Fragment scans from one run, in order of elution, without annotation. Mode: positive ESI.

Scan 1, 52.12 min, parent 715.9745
top [60-100%] | 426.799,468.935,510.870
high [25-60%] | 385.008,483.813,514.764,542.989,578.798,606.007,715.985
mid [5-25%] | 357.052,371.777,398.709,399.714,401.170,442.011,442.731,482.771,484.804,493.931,515.754,521.708,537.047,549.799,563.860,564.741,579.156,591.900

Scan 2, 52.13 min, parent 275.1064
top [60-100%] | 105.025
high [25-60%] | 197.016
mid [5-25%] | 56.923,66.958,81.091,84.917,91.068,93.023,97.124,106.980,119.077,120.947,132.980,135.168,159.052,172.955,174.983,182.918,184.882,193.225,233.092,234.991,242.734,256.974
low [0-5%] | 99.093,188.982,229.133,231.085

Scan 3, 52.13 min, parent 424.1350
top [60-100%] | 99.005
mid [5-25%] | 56.956,88.936,101.007,133.009,239.232,304.066,352.074,405.286
low [0-5%] | 283.088,355.880,370.106,395.742

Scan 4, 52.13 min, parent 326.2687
top [60-100%] | 242.040
high [25-60%] | 59.025
mid [5-25%] | 56.962,70.968,88.089,117.065,121.120,182.944,284.059
low [0-5%] | 85.047,175.195,192.981,210.048

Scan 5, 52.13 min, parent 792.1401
top [60-100%] | 315.250
high [25-60%] | 102.051,121.059,184.040,314.338,775.399
mid [5-25%] | 85.968,145.184,149.004,279.117,359.015,405.325,415.860,441.331,493.938,521.816,548.892,549.206,554.057,620.764,635.020,647.193,651.314,715.546,737.545
low [0-5%] | 457.466,483.749,641.708

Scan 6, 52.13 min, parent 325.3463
top [60-100%] | 56.940,69.002
high [25-60%] | 70.969,83.065,85.077,124.983,265.238,307.032
mid [5-25%] | 55.002,75.060,86.938,93.043,94.943,99.970,114.132,121.002,123.104,134.907,137.143,153.099,164.895,172.994,181.012,202.088,211.975,215.107,222.954,255.169

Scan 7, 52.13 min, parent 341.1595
top [60-100%] | 73.033,91.021,99.023
high [25-60%] | 324.879
mid [5-25%] | 54.892,56.893,68.889,71.068,81.095,83.039,84.946,109.086
low [0-5%] | 97.030

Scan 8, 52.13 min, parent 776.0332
top [60-100%] | 102.054,386.699,428.706,470.784,512.888,516.761,580.974,718.027
high [25-60%] | 426.879,443.804,485.871,486.939,511.723,544.756,555.152,586.879,607.998
mid [5-25%] | 357.173,400.795,401.719,402.849,427.943,513.347,514.708,517.570,528.904,543.888,549.038

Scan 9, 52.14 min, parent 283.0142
top [60-100%] | 142.065
high [25-60%] | 88.106
mid [5-25%] | 54.954

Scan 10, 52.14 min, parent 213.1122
top [60-100%] | 69.017
high [25-60%] | 56.989,97.112,99.064,111.079,126.096,141.064,157.021
mid [5-25%] | 71.037,73.041,80.964,83.114,85.079,88.119,92.924,94.929,108.914,121.015,122.985,139.120,142.994,153.012,166.963,168.979,171.094,185.102,195.238,197.999

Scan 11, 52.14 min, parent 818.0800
top [60-100%] | 184.017
high [25-60%] | 185.014,384.727,399.788,426.729,441.769,484.925,510.928,525.878,526.834,552.750,553.170,584.889
mid [5-25%] | 401.002,404.164,427.059,429.007,462.780,483.983,523.957,525.073,537.743,570.225,583.817,662.908,758.082,800.342,801.220

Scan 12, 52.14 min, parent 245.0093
top [60-100%] | 54.986,98.970,118.969
high [25-60%] | 55.943,83.010,84.083,144.994,160.974,216.999
mid [5-25%] | 56.896,69.036,72.939,80.979,94.946,97.088,100.986,111.080,113.909,135.000,143.121,162.794,163.108,170.980,174.859,175.186,182.809,189.057,227.039

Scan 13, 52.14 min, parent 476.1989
top [60-100%] | 87.999,141.986,240.057,372.130
high [25-60%] | 89.087,149.066,221.128,225.050,226.020,227.067,238.981,241.008,241.857,242.209,296.268,297.164,298.085,299.124,301.001
mid [5-25%] | 102.036,151.027,166.970,222.088,285.096,300.113,370.104,371.287,411.937

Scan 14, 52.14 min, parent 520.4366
top [60-100%] | 88.036,184.130,520.444
mid [5-25%] | 69.965,86.003,123.065,133.151,149.085,168.169,175.134,179.173,221.113,225.790,230.141,240.061,247.274,264.191,271.002,274.698,299.061,299.950,340.073,345.933,397.268,415.864,443.269,454.667,502.349

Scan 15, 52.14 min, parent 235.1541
top [60-100%] | 57.024,179.072
mid [5-25%] | 95.049,101.049,123.121,217.006

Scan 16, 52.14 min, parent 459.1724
top [60-100%] | 149.063,166.938,224.975,239.180,240.055,299.939
high [25-60%] | 73.016,149.969,158.981,221.119,222.048,226.021,299.045,370.265,383.267
mid [5-25%] | 74.108,91.109,102.016,119.068,167.807,227.061,281.987,285.106,295.104,295.979,300.245,313.361,369.129

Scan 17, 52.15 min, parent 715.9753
top [60-100%] | 400.795,469.674,511.748,512.101,515.905,522.873,543.933,579.866,607.037
high [25-60%] | 385.865,400.074,426.817,427.699,428.030,441.815,442.908,470.137,483.946,484.771,494.815,510.820,543.092,564.808,565.832
mid [5-25%] | 357.791,468.999,482.980,511.227

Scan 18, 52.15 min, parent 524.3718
top [60-100%] | 104.144,184.126,524.366
mid [5-25%] | 57.036,85.069,237.270,358.878,384.440,506.344,510.176
low [0-5%] | 86.001,89.017,123.043,314.184,359.279

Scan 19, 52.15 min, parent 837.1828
top [60-100%] | 102.141
high [25-60%] | 184.046,552.004
mid [5-25%] | 185.146,240.063,300.774,301.343,347.013,355.343,356.102,357.121,358.349,360.096,367.113,383.820,402.318,425.751,430.422,442.783,467.696,482.965,509.862,524.693,534.506,687.051,721.341,819.240,819.752

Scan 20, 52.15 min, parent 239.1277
top [60-100%] | 91.031,221.092
high [25-60%] | 56.957,72.967,89.041,105.018
mid [5-25%] | 54.967,58.942,67.058,69.084,71.014,80.949,95.072,96.928,109.148,119.042,121.059,122.995,133.103,137.115,141.141,160.930,163.028,165.012,168.947,175.169,193.224,211.086

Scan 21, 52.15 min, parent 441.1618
top [60-100%] | 88.058
high [25-60%] | 99.078,371.756
mid [5-25%] | 56.986,58.929,100.044,109.066,117.049,353.280,356.715,357.697,399.780,424.155
low [0-5%] | 60.086,330.037,348.127,399.278

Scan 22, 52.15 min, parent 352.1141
top [60-100%] | 99.036
mid [5-25%] | 58.977,101.084,102.083,249.849
low [0-5%] | 143.935,335.211

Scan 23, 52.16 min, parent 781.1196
top [60-100%] | 88.104
high [25-60%] | 551.960,584.038
mid [5-25%] | 88.984,182.944,184.019,354.980,389.268,398.735,425.772,467.928,469.192,471.771,483.813,509.786,513.957,520.022,525.107,542.908,551.069,569.247,576.472,582.900,583.635,584.485,615.797,721.072,762.816

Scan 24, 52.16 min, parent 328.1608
top [60-100%] | 221.011,238.959
high [25-60%] | 225.046
mid [5-25%] | 57.008,73.042,83.109,84.940,90.919,98.936,111.045,226.989,229.037,233.070,233.955
low [0-5%] | 243.999

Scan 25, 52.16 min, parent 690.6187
top [60-100%] | 161.142,184.026,548.970
high [25-60%] | 102.036,135.175,147.085,149.076,175.149,193.080,233.078,273.165,479.826,506.974,570.507
mid [5-25%] | 69.059,81.062,95.068,177.111,189.143,205.179,218.999,242.936,259.112,368.667,386.413,422.680,536.878,581.079

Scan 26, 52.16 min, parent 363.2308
top [60-100%] | 102.139
high [25-60%] | 148.956
mid [5-25%] | 56.992,250.997

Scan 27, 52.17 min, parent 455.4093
top [60-100%] | 102.121
high [25-60%] | 230.830,231.137,357.972,385.989,437.215
mid [5-25%] | 70.939,83.010,100.982,111.152,120.989,129.159,153.950,167.067,183.805,189.149,213.272,240.868,256.842,303.314,355.291,355.774,356.325,359.803,366.718,371.817,381.816,413.903

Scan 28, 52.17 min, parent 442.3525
top [60-100%] | 88.119
high [25-60%] | 98.995,102.132
mid [5-25%] | 58.997,100.014,117.092,175.165,353.100,356.420,356.851,382.206,424.232

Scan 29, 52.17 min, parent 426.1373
top [60-100%] | 228.950,355.708
high [25-60%] | 271.044
mid [5-25%] | 101.132,348.968,355.148,358.028,383.419,383.788,384.151,408.996
low [0-5%] | 58.919,88.097

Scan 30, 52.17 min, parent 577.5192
top [60-100%] | 68.977,71.050,81.091,83.001,95.113,109.131
high [25-60%] | 66.984,85.021,97.082,123.105,135.010,137.171,265.188
mid [5-25%] | 93.063,99.026,111.032,120.999,125.041,148.998,151.076,247.153,279.261,284.823,443.809,467.257,503.450,513.879,542.210

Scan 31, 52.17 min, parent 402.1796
top [60-100%] | 148.906,227.045
high [25-60%] | 71.061,73.030,202.029,224.041,226.156,228.068,239.116,240.183,240.951,242.096,297.924,302.160,363.278
mid [5-25%] | 57.052,98.984,100.122,137.095,150.935,221.007,221.943,223.173,225.063,225.769,297.298,316.252,345.235

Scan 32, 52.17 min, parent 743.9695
top [60-100%] | 511.705,538.932,620.929
high [25-60%] | 412.748,469.935,496.835
mid [5-25%] | 184.084,284.975,384.661,400.047,427.255,427.793,441.806,442.751,454.996,469.538,470.887,483.965,484.759,510.850,525.706,526.142,538.049,554.781,578.648,578.991,702.072
low [0-5%] | 512.693

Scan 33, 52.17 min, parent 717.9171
top [60-100%] | 428.787,495.805,512.982,523.901
high [25-60%] | 384.954,400.819,470.860,484.846,485.911,498.834,516.630,580.898,607.972
mid [5-25%] | 184.017,386.770,387.141,442.909,496.491,513.713,521.827,524.843,525.877,527.915,537.866,538.771,551.926,566.057,594.020

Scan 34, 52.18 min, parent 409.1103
top [60-100%] | 228.975,270.927
mid [5-25%] | 56.899,69.054,70.938,88.048,97.109,101.134,102.129,121.032,123.066,146.029,157.172,163.109,191.138,197.052,202.070,239.156,310.778,352.650,356.908,380.948,391.239
low [0-5%] | 95.125,215.112,242.913,299.281,392.330

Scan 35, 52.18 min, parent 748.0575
top [60-100%] | 88.118
mid [5-25%] | 166.020,468.785,514.676,542.913,575.254,674.089
low [0-5%] | 343.215,393.106,455.855,458.559,473.796,487.775,488.584,499.589,516.102,623.918

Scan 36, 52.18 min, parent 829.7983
top [60-100%] | 570.659
high [25-60%] | 184.044,523.537
mid [5-25%] | 272.036
low [0-5%] | 85.910,95.119,225.123,646.510,770.611

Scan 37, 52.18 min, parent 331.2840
top [60-100%] | 99.009
mid [5-25%] | 54.956,56.967,67.023,69.002,71.011,72.069,73.052,81.035,91.082,95.116,97.046,108.956,111.070,112.944,117.072,123.116,135.113,149.167,161.006,177.105,227.117,228.769,229.183,241.039,257.160,271.149,313.305

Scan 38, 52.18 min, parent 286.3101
top [60-100%] | 56.983
high [25-60%] | 71.048,85.039
mid [5-25%] | 57.949,69.087,78.969,89.090,95.034,100.116,109.106,123.027,125.145,138.150,140.989,142.012,142.941,144.098,152.982,163.043,164.054,167.144,201.994,213.203,216.139,244.011,258.084,269.054,270.229

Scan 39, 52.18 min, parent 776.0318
top [60-100%] | 88.113,102.082,544.977,581.923,608.945
high [25-60%] | 103.114,387.665,401.655,428.791,429.770,455.996,505.260,513.982,524.696,549.391,594.992,718.874
mid [5-25%] | 184.806,198.088,271.179,356.330,399.945,426.961,453.722,485.715,514.338,549.930,555.961

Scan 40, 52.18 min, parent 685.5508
top [60-100%] | 570.574
mid [5-25%] | 72.993,91.121,109.097,225.256,226.001,239.054,354.982,356.094,359.020,360.140,430.240,513.245,570.958,632.185
low [0-5%] | 224.951,300.112,355.761,418.076,650.997,667.444

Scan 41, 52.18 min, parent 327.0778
top [60-100%] | 221.095,239.074
high [25-60%] | 225.006
mid [5-25%] | 73.023,99.006,227.017
low [0-5%] | 90.946,243.936

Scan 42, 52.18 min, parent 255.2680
top [60-100%] | 57.011,142.093
high [25-60%] | 54.988,69.008,71.045,83.105,85.072,87.990,97.066,98.939,109.139,111.108,113.977,172.980,198.984
mid [5-25%] | 67.009,80.982,107.031,121.103,123.121,125.104,135.090,143.061,148.960,161.100,167.028,171.111,209.028

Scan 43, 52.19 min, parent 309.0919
top [60-100%] | 59.035
high [25-60%] | 123.084
mid [5-25%] | 56.918
low [0-5%] | 212.855

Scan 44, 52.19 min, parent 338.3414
top [60-100%] | 56.984
high [25-60%] | 54.956,69.050,121.155,149.087,152.919,165.122,209.115,210.229,213.080,227.041,249.031,267.129,322.049
mid [5-25%] | 57.937,58.918,71.000,81.008,86.890,87.999,95.034,102.104,137.014,164.805,193.049,239.216,280.210,326.157

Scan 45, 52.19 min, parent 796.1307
top [60-100%] | 103.118
high [25-60%] | 587.972,592.201
mid [5-25%] | 120.930,164.846,219.092,331.790,359.064,424.670,444.665,457.174,465.144,466.222,512.827,523.855,528.922,537.755,585.260,589.706,613.186,618.833,629.140,655.384,656.039,719.338,739.400,740.816,782.631

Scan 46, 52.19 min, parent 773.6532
top [60-100%] | 184.154
mid [5-25%] | 111.093,184.992,354.871,382.806,424.819,467.009,481.801,509.012,512.987,540.846,576.912,604.428,714.074
low [0-5%] | 221.010,295.231,512.522,604.049

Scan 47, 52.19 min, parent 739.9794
top [60-100%] | 184.043
high [25-60%] | 452.002,508.948,617.989
mid [5-25%] | 88.017,102.069,123.102,184.981,246.073,313.251,367.250,381.809,396.852,423.834,464.193,465.734,466.718,467.387,476.881,487.821,535.961,560.965,575.858,587.009,617.649,658.728,698.794,708.958

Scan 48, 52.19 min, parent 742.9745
top [60-100%] | 411.825,495.837,510.828,537.954,619.952
high [25-60%] | 453.812,468.732
mid [5-25%] | 383.781,398.951,399.908,410.775,425.757,426.508,440.844,454.285,467.784,469.306,494.834,496.185,524.722,525.077,538.375,557.119,577.870,593.672,618.844,701.307,714.937

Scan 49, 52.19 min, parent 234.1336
top [60-100%] | 155.036,173.035,217.095
high [25-60%] | 110.955
mid [5-25%] | 44.906,54.997,57.031,70.971,83.031,89.033,101.025,127.043,128.968,146.965,177.985,198.969
low [0-5%] | 92.896,99.031,132.970,159.908,216.777

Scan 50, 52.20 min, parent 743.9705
top [60-100%] | 513.951,540.874,622.899
high [25-60%] | 286.248,414.662,456.679,498.830
mid [5-25%] | 184.103,358.729,385.709,401.684,412.823,415.085,430.245,431.316,469.937,471.895,485.743,498.448,513.030,525.750,527.440,527.872,539.042,541.401,556.931,579.985,622.015

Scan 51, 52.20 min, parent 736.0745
top [60-100%] | 102.116
high [25-60%] | 551.997
mid [5-25%] | 88.105,392.266,425.782,467.864,509.801,511.852,524.851,556.673,583.936
low [0-5%] | 383.980,441.110,441.703,539.015,658.090

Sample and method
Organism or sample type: Homo sapiens
MS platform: Orbitrap Eclipse
Method: MS/MS in quadrupole linear ion trap
Material: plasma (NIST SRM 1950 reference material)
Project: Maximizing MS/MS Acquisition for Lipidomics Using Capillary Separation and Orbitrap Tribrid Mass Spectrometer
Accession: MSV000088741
